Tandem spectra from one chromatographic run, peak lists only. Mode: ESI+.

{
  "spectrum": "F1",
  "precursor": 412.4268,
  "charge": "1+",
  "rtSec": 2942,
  "mz": [401.7359, 394.4119, 301.1406, 287.7415, 189.0157, 171.0049, 123.1170, 95.0843],
  "abundance": [33, 27, 1000, 24, 233, 97, 32, 28]
}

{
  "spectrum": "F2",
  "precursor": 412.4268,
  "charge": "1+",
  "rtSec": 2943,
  "mz": [396.4493, 395.4497, 394.3989, 379.3545, 376.4593, 368.3852, 366.3905, 359.3905, 353.3383, 351.3504, 346.4294, 330.3902, 323.3016, 317.3252, 301.1739, 287.2384, 286.3100, 276.0802, 267.0158, 264.1790, 255.3017, 245.3047, 226.9888, 225.1508, 221.2532, 207.2586, 203.1674, 180.0864, 171.0475, 167.1909, 165.1541, 141.8260, 133.1631, 121.1032, 114.0276, 110.0610],
  "abundance": [57, 761, 1000, 29, 65, 36, 51, 26, 86, 54, 30, 28, 36, 32, 722, 48, 49, 47, 40, 34, 37, 55, 46, 51, 26, 48, 30, 36, 129, 56, 89, 82, 27, 30, 28, 31]
}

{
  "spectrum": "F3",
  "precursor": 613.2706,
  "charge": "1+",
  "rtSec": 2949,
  "mz": [596.9482, 596.1387, 594.6072, 578.4622, 577.6858, 555.6452, 537.4267, 523.6530, 481.5503, 473.5560, 358.1956, 357.1756, 356.1499, 355.1662, 340.0765, 327.3766, 289.3596, 239.2012, 221.1871, 177.2028, 137.1519],
  "abundance": [36, 1000, 78, 13, 16, 51, 19, 11, 12, 12, 23, 34, 13, 13, 179, 43, 11, 251, 23, 10, 15]
}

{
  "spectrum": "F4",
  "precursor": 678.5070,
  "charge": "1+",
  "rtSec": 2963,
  "mz": [661.5582, 623.4144, 567.3640, 451.4271, 340.3555, 185.9665, 185.0004, 183.9820],
  "abundance": [25, 59, 12, 10, 351, 21, 208, 1000]
}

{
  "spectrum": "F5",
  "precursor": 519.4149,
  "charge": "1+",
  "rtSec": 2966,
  "mz": [511.0058, 508.2844, 503.2891, 502.5329, 501.4663, 491.4394, 489.9885, 489.3141, 484.1491, 483.5178, 474.4391, 473.5663, 463.4316, 461.5145, 459.5299, 457.6876, 445.4377, 437.3672, 397.3350, 377.3353, 365.2769, 364.2658, 348.8163, 337.3727, 321.1111, 313.2429, 281.2391, 262.2623, 255.2276, 235.1799, 217.2443, 210.0748, 207.1842, 185.1086, 163.1043, 151.1785],
  "abundance": [55, 60, 35, 162, 1000, 106, 41, 116, 27, 38, 59, 73, 31, 38, 63, 38, 37, 24, 41, 36, 34, 49, 24, 26, 27, 28, 33, 116, 49, 32, 30, 26, 28, 29, 32, 38]
}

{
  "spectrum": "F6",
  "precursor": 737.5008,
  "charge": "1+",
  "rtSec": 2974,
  "mz": [726.6995, 704.7775, 673.5063, 639.4248, 596.4724, 515.1451, 408.8167, 360.6894, 345.3198, 340.3211, 210.8659, 185.0768, 184.0733],
  "abundance": [42, 34, 38, 65, 228, 42, 42, 44, 39, 42, 42, 178, 1000]
}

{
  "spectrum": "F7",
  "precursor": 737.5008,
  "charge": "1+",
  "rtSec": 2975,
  "mz": [726.0309, 720.6776, 719.9420, 718.7621, 701.8055, 699.6410, 679.7916, 679.0457, 677.7389, 674.7737, 672.4191, 660.6003, 656.8450, 639.6705, 625.5367, 617.7428, 603.7498, 596.5966, 595.7832, 594.7335, 553.6459, 552.5824, 551.6760, 549.4081, 548.5531, 511.5187, 484.4349, 481.1786, 479.4775, 454.1999, 340.3926, 323.3182, 307.3543, 233.2206, 185.1870, 184.0547],
  "abundance": [21, 28, 136, 24, 32, 12, 132, 24, 27, 56, 16, 16, 31, 116, 21, 19, 15, 1000, 63, 13, 23, 247, 43, 17, 18, 15, 13, 23, 26, 16, 45, 13, 14, 15, 41, 294]
}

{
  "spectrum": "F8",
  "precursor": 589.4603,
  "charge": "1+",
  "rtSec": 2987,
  "mz": [577.6290, 572.4633, 571.6227, 570.7749, 557.6309, 556.5768, 553.5984, 545.8060, 544.6798, 533.3304, 531.5391, 529.4835, 527.6070, 515.6036, 459.4595, 446.3764, 430.7328, 429.3603, 384.6917, 362.3573, 341.2449, 335.3638, 327.3813, 325.3244, 321.3684, 319.2607, 313.3528, 311.2202, 265.2482, 261.1974, 259.2510, 256.1889, 239.2935, 237.2172, 177.0983, 141.1775],
  "abundance": [155, 189, 873, 364, 129, 101, 105, 60, 84, 65, 1000, 101, 124, 198, 65, 100, 61, 58, 90, 64, 84, 59, 185, 153, 194, 59, 82, 79, 284, 135, 72, 69, 95, 75, 70, 72]
}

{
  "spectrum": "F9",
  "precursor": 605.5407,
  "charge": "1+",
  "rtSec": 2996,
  "mz": [588.6273, 587.6080, 569.6964, 560.5571, 549.5786, 548.6989, 547.5078, 545.6376, 531.6570, 530.6539, 529.5545, 513.7456, 369.4318, 323.3986, 322.3285, 321.3431, 309.3731, 268.1763, 267.2050, 266.2540, 249.3027, 248.2944, 247.2277, 206.1832, 177.1846, 166.1452, 165.1946, 163.1313, 153.1636, 151.0804, 150.0716, 149.1064, 138.1411, 137.1395, 136.1097, 135.0963],
  "abundance": [41, 184, 54, 41, 59, 66, 78, 48, 256, 105, 39, 27, 25, 130, 171, 122, 38, 45, 391, 1000, 53, 192, 288, 34, 28, 33, 57, 48, 55, 84, 29, 48, 24, 33, 30, 58]
}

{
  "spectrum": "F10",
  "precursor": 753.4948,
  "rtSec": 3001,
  "mz": [736.6196, 735.7007, 718.4039, 717.6319, 706.5200, 701.9675, 695.6175, 694.5077, 693.6093, 690.0402, 655.7319, 647.7375, 640.3608, 629.6221, 612.7661, 609.4966, 570.5224, 566.5696, 562.9650, 546.6111, 545.4155, 539.4128, 533.5478, 517.0905, 513.4674, 509.5756, 506.7565, 482.4302, 458.2808, 393.4008, 392.3239, 390.1360, 379.4381, 355.2291, 296.2729, 184.0393],
  "abundance": [97, 197, 49, 43, 41, 39, 328, 1000, 207, 44, 101, 45, 36, 41, 118, 46, 180, 52, 29, 32, 39, 60, 68, 44, 32, 35, 57, 35, 26, 82, 76, 73, 72, 31, 31, 355]
}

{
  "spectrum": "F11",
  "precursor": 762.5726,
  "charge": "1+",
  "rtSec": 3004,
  "mz": [744.7413, 704.6180, 664.6899, 621.5740, 603.6739, 577.6057, 576.9127, 185.0454, 184.0089],
  "abundance": [19, 133, 25, 165, 11, 1000, 42, 18, 100]
}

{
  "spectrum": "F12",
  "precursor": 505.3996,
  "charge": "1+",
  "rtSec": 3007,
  "mz": [497.5502, 496.8688, 488.5084, 487.4900, 477.4520, 476.3802, 474.8348, 471.7419, 469.5721, 468.7081, 463.4116, 460.7679, 439.6896, 437.4603, 431.3369, 429.3943, 418.4801, 412.3723, 405.4684, 401.4668, 373.4361, 360.3838, 313.3144, 311.2597, 307.1707, 299.3109, 287.2844, 268.2957, 252.2555, 227.1728, 221.2277, 217.2555, 206.9726, 205.2234, 132.1317, 130.1385],
  "abundance": [127, 258, 241, 1000, 69, 49, 37, 25, 19, 25, 45, 65, 21, 20, 45, 51, 24, 20, 26, 55, 33, 48, 36, 23, 31, 22, 33, 26, 25, 31, 54, 41, 28, 25, 25, 45]
}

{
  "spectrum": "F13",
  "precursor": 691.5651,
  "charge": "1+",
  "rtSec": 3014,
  "mz": [674.6537, 673.6434, 633.5869, 567.5429, 550.6425, 549.7330, 186.0801, 185.0229, 184.0192],
  "abundance": [12, 224, 16, 13, 14, 11, 137, 352, 1000]
}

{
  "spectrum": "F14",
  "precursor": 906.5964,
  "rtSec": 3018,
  "mz": [889.8954, 889.0797, 860.6460, 851.8387, 850.9492, 848.9622, 847.3268, 846.6566, 843.8436, 832.8383, 830.7169, 827.9430, 821.7561, 804.7527, 789.8866, 788.6437, 786.7526, 774.7145, 750.5434, 706.3878, 705.7526, 649.7533, 645.9370, 629.7608, 628.8099, 627.7545, 582.6777, 563.8049, 550.5256, 546.5823, 457.3860, 429.2260, 419.4608, 355.0821, 341.2742, 286.9868],
  "abundance": [193, 1000, 242, 215, 94, 394, 110, 428, 269, 108, 182, 149, 143, 115, 385, 193, 135, 158, 151, 96, 239, 410, 198, 231, 530, 951, 163, 103, 132, 132, 126, 164, 135, 229, 222, 202]
}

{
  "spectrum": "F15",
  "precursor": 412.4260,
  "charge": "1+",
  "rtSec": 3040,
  "mz": [395.4319, 394.4630, 385.3073, 383.2754, 377.4227, 376.2776, 369.3544, 367.4073, 359.4210, 357.2122, 353.3004, 352.2812, 349.3120, 348.3401, 343.3983, 338.3653, 323.2919, 313.1828, 301.1606, 298.1614, 295.3304, 290.2544, 279.2567, 260.3185, 258.2209, 210.1880, 201.1489, 198.2216, 189.1497, 184.1847, 170.9995, 135.1256, 130.0069, 128.9441, 125.0934, 123.0432],
  "abundance": [564, 1000, 19, 27, 62, 63, 28, 40, 35, 31, 24, 236, 24, 20, 27, 24, 22, 91, 672, 45, 21, 34, 26, 30, 42, 21, 28, 22, 48, 26, 21, 26, 32, 21, 18, 58]
}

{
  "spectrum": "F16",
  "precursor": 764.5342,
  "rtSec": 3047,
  "mz": [705.4414, 666.4567, 623.4979, 597.3132, 581.4541, 579.5256, 578.5223, 577.5173, 459.2254, 318.7456, 313.2787, 266.2595, 265.2510, 258.0722, 239.2394, 200.2200, 186.0788, 185.0767, 184.0733, 149.1257, 146.9825, 118.0646, 114.9712, 97.1007, 95.0849],
  "abundance": [20, 86, 75, 16, 51, 883, 168, 137, 12, 12, 14, 14, 15, 15, 17, 12, 39, 65, 1000, 14, 34, 14, 14, 18, 14]
}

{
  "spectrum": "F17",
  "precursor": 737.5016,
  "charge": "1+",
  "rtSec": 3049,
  "mz": [694.5116, 639.4397, 605.3767, 585.2220, 549.3112, 539.4197, 518.4661, 493.2484, 484.0609, 473.1714, 455.1630, 452.8350, 427.1014, 401.2074, 385.2130, 364.1328, 357.1820, 345.1845, 343.1572, 327.1740, 319.1702, 317.1532, 315.1754, 299.1793, 299.1423, 290.8203, 271.1475, 185.0770, 184.0733, 171.1810, 124.9991, 124.0747],
  "abundance": [15, 1000, 37, 17, 90, 25, 14, 26, 15, 28, 18, 15, 17, 19, 24, 14, 21, 221, 15, 624, 29, 58, 18, 229, 258, 17, 80, 59, 300, 16, 34, 16]
}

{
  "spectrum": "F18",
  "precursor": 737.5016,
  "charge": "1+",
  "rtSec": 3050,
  "mz": [719.6272, 679.5901, 678.7504, 639.5513, 596.6725, 578.7211, 552.6692, 551.6703, 483.4509, 482.4946, 481.1561, 453.2491, 184.0487],
  "abundance": [24, 180, 40, 1000, 16, 18, 334, 44, 27, 21, 30, 12, 42]
}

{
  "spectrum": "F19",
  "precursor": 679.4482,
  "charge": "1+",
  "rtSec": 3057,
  "mz": [662.4398, 606.3784, 605.3759, 568.3238, 552.3317, 550.3161, 549.3124, 508.2686, 496.2689, 495.2649, 494.2532, 493.2505, 452.2066, 451.2049, 440.2062, 439.2012, 438.1905, 437.1877, 382.1284, 381.1209, 186.0769, 185.0768, 184.0733],
  "abundance": [26, 298, 38, 17, 22, 1000, 236, 35, 154, 64, 676, 268, 26, 10, 54, 36, 142, 83, 11, 11, 23, 58, 202]
}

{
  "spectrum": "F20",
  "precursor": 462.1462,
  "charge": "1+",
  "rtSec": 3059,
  "mz": [446.1211, 430.0896, 429.0868, 360.0287, 359.0285, 356.0686, 343.9970, 342.0180, 341.0176, 325.9864, 324.9865, 226.0432, 225.0432, 224.0639, 223.0639, 207.0326, 168.0548, 167.0554, 150.0438, 149.0449, 148.0639, 147.0655],
  "abundance": [22, 346, 13, 980, 347, 13, 24, 1000, 328, 48, 14, 41, 56, 34, 46, 13, 14, 49, 74, 273, 11, 42]
}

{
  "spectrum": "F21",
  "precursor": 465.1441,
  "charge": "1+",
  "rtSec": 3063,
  "mz": [432.0863, 362.0266, 361.0265, 360.0284, 351.9117, 345.9918, 344.0154, 343.0151, 342.0171, 341.0197, 327.9863, 324.9751, 309.3427, 294.9328, 293.9875, 293.1499, 280.9638, 251.7550, 182.9972, 151.0416, 150.0437, 149.0448, 147.0654, 123.1174, 104.0102],
  "abundance": [454, 1000, 463, 168, 34, 33, 902, 479, 198, 52, 45, 34, 30, 29, 35, 34, 28, 31, 30, 152, 126, 221, 41, 38, 28]
}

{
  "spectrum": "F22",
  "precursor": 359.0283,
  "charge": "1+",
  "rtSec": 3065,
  "mz": [209.8633, 169.9381, 141.1821],
  "abundance": [1000, 877, 985]
}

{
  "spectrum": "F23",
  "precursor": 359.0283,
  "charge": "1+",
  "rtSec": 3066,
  "mz": [345.2144, 341.3802, 325.3667, 314.2659, 303.3520, 301.2907, 299.0872, 275.2740, 271.3221, 254.3204, 211.2270, 207.1810, 191.0904, 133.1229, 123.0867, 111.1191, 103.0251, 89.0916, 87.0786],
  "abundance": [86, 1000, 45, 108, 50, 174, 206, 51, 119, 64, 34, 85, 160, 44, 29, 158, 31, 29, 34]
}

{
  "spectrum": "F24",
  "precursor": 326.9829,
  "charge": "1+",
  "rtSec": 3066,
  "mz": [326.9844, 311.9604, 310.9627],
  "abundance": [1000, 7, 10]
}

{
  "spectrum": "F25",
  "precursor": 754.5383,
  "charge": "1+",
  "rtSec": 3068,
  "mz": [695.5255, 694.5434, 693.6129, 571.5994, 570.5418, 183.9938],
  "abundance": [157, 170, 25, 30, 25, 1000]
}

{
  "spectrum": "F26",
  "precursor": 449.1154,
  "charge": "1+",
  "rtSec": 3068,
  "mz": [433.0839, 363.0238, 362.0253, 361.0256, 345.3266, 345.0140, 344.0148, 343.8789, 343.0149, 342.0170, 328.9843, 326.9823, 228.0417, 227.0409, 225.0577, 164.8581, 151.0413, 150.0439, 149.0449, 148.0217],
  "abundance": [59, 1000, 254, 468, 46, 875, 270, 45, 410, 63, 116, 64, 68, 60, 89, 38, 345, 81, 324, 39]
}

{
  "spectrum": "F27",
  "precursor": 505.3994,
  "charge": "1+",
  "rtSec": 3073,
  "mz": [497.0310, 488.6657, 487.5680, 486.5102, 469.4728, 464.4380, 460.5211, 459.5411, 449.4445, 447.5081, 445.4990, 435.4986, 428.3653, 422.3068, 393.4718, 377.4577, 369.3414, 368.4288, 350.3907, 349.3524, 333.3753, 329.3557, 324.3155, 311.3148, 279.1507, 278.1476, 266.2786, 263.2620, 249.1034, 229.1440, 195.0990, 189.0217, 176.1908, 163.1144, 149.1002, 130.1092],
  "abundance": [56, 244, 1000, 48, 79, 28, 151, 35, 58, 142, 97, 48, 24, 25, 52, 35, 24, 42, 23, 84, 25, 23, 35, 35, 23, 30, 25, 24, 34, 32, 36, 27, 49, 30, 29, 27]
}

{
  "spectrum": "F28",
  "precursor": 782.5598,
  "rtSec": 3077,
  "mz": [764.7727, 723.7173, 722.9005, 695.7167, 641.7018, 599.7288, 495.5798, 262.1130, 186.0276, 185.0162, 184.0250],
  "abundance": [12, 137, 20, 11, 27, 32, 12, 21, 68, 198, 1000]
}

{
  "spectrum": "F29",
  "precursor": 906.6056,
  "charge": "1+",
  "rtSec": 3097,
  "mz": [894.2952, 889.6812, 888.7124, 878.6998, 863.6154, 848.8057, 847.7322, 846.5781, 832.9659, 830.8151, 825.8288, 822.6211, 752.7016, 747.0182, 726.6887, 724.8072, 723.6737, 701.4426, 682.9072, 650.4913, 647.6298, 607.4732, 565.6450, 551.9776, 547.6156, 445.2871, 429.1564, 412.2442, 355.1571, 340.9526, 312.2721, 303.9289, 301.0821, 286.9423, 251.0953, 240.0069],
  "abundance": [414, 412, 629, 745, 281, 1000, 753, 736, 222, 346, 201, 199, 680, 201, 452, 377, 374, 198, 424, 328, 193, 269, 388, 196, 287, 257, 704, 297, 770, 254, 343, 243, 241, 440, 194, 365]
}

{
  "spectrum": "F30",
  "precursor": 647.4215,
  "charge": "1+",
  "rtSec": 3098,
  "mz": [647.4215, 591.3591, 535.2969, 479.2344],
  "abundance": [867, 1000, 556, 66]
}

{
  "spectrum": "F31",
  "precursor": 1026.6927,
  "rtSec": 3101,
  "mz": [1008.7185, 909.7686, 864.7548, 825.8609, 814.4269, 786.9921, 744.7812, 708.5551, 702.6500, 540.6490, 522.5887, 420.4371],
  "abundance": [29, 14, 458, 19, 18, 11, 26, 16, 195, 1000, 252, 14]
}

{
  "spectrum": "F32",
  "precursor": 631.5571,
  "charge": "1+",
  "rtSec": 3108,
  "mz": [613.7257, 574.7380, 557.6235, 556.6672, 538.6476, 347.4153, 346.3465, 345.3624, 327.3651, 305.3759, 291.3275, 290.3152, 289.2664, 272.2993, 271.2391, 268.2944, 267.2259, 249.2622, 247.2242, 215.2556, 204.2144, 203.1815, 201.1869, 189.0795, 187.1788, 176.1963, 175.1415, 173.1895, 164.0041, 163.0815, 161.1379, 159.0254, 147.1388, 146.0320, 144.9824, 131.0728],
  "abundance": [176, 61, 122, 147, 67, 396, 1000, 647, 73, 66, 73, 222, 224, 199, 214, 109, 169, 62, 62, 65, 64, 77, 72, 100, 64, 67, 99, 81, 89, 179, 103, 84, 96, 62, 87, 72]
}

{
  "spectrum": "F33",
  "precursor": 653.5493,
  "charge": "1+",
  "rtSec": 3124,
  "mz": [653.5581, 635.8173, 597.6074, 595.4648, 561.7217, 395.4402, 385.4001, 369.3742, 351.4191, 341.3501, 325.3747, 313.2259, 295.3456, 267.3016, 257.3131, 249.3017, 243.2585, 241.2874, 227.2639, 225.1389, 215.2461, 213.2134, 211.2525, 209.1208, 203.2360, 201.2289, 197.2067, 185.0716, 183.1431, 175.1908, 173.1559, 171.0493, 159.1564, 157.1921, 145.1050, 143.1474],
  "abundance": [562, 116, 48, 41, 55, 42, 48, 228, 48, 1000, 64, 57, 161, 90, 43, 45, 62, 45, 74, 40, 73, 67, 55, 40, 85, 73, 47, 86, 63, 42, 50, 62, 59, 49, 45, 65]
}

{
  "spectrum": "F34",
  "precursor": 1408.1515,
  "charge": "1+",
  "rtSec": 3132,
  "mz": [888.8019, 887.8215, 886.8081, 807.8595, 718.7441, 717.7471, 705.7296, 704.7527, 703.7737, 686.8270, 685.7294, 367.2257],
  "abundance": [169, 789, 567, 17, 39, 34, 171, 1000, 900, 29, 28, 17]
}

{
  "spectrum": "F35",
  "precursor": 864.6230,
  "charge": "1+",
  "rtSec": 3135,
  "mz": [856.2665, 847.6986, 846.7202, 845.8482, 828.9101, 807.5172, 806.6708, 805.7672, 804.8767, 788.8958, 785.5706, 779.7362, 778.9832, 777.5236, 767.9327, 766.7908, 765.9564, 747.6660, 733.6758, 725.6581, 722.6708, 681.6481, 679.6759, 678.7674, 677.6653, 651.6614, 647.5938, 619.4274, 478.4805, 446.5045, 433.3486, 369.3482, 332.1793, 255.1954, 241.2495, 184.0271],
  "abundance": [19, 103, 109, 43, 28, 15, 683, 112, 63, 29, 16, 62, 30, 32, 24, 60, 16, 17, 90, 27, 17, 42, 1000, 21, 14, 31, 37, 15, 26, 31, 16, 16, 16, 69, 41, 89]
}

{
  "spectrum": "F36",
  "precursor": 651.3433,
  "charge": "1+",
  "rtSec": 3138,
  "mz": [634.2444, 632.7516, 631.8148, 595.4459, 322.0136, 295.2285, 277.2319, 137.0802],
  "abundance": [1000, 38, 12, 10, 409, 807, 103, 14]
}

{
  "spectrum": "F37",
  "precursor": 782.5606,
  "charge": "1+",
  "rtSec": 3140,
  "mz": [723.6025, 722.6327, 599.6151, 262.0178, 185.9917, 185.0117, 184.0209],
  "abundance": [188, 32, 37, 22, 53, 185, 1000]
}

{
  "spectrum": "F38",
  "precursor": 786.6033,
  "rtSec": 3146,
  "mz": [768.7705, 743.6050, 728.6763, 727.6156, 726.6321, 725.6399, 699.7214, 688.8123, 687.8690, 663.7039, 649.7431, 645.5966, 627.7664, 601.6467, 600.7540, 579.8264, 522.5198, 504.4248, 207.9463, 184.8734, 184.0251],
  "abundance": [18, 91, 23, 42, 37, 10, 13, 15, 14, 14, 39, 104, 12, 294, 11, 11, 22, 20, 13, 31, 1000]
}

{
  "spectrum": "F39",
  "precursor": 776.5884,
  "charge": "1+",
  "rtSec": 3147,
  "mz": [763.6203, 758.7017, 757.9763, 733.6499, 732.7704, 718.6501, 717.5579, 703.6666, 652.5363, 635.6177, 603.6627, 593.5369, 592.4908, 591.6320, 577.5876, 522.4731, 392.4291, 183.9833],
  "abundance": [34, 57, 17, 17, 21, 358, 186, 33, 13, 610, 33, 37, 11, 1000, 88, 17, 22, 264]
}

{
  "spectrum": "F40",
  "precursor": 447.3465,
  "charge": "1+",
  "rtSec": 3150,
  "mz": [431.2288, 430.5044, 429.4363, 307.1729, 289.0604, 287.0039, 166.9611, 148.9214, 141.0471, 99.1063, 85.0650, 83.1102],
  "abundance": [27, 11, 18, 322, 1000, 12, 13, 62, 746, 161, 194, 13]
}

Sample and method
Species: Homo sapiens
Instrument: LTQ Orbitrap Velos
Method: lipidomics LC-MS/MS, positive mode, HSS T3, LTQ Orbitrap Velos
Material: primary lung fibroblasts
Treatment: mock infection (no virus)
Time: 36 h
Dataset: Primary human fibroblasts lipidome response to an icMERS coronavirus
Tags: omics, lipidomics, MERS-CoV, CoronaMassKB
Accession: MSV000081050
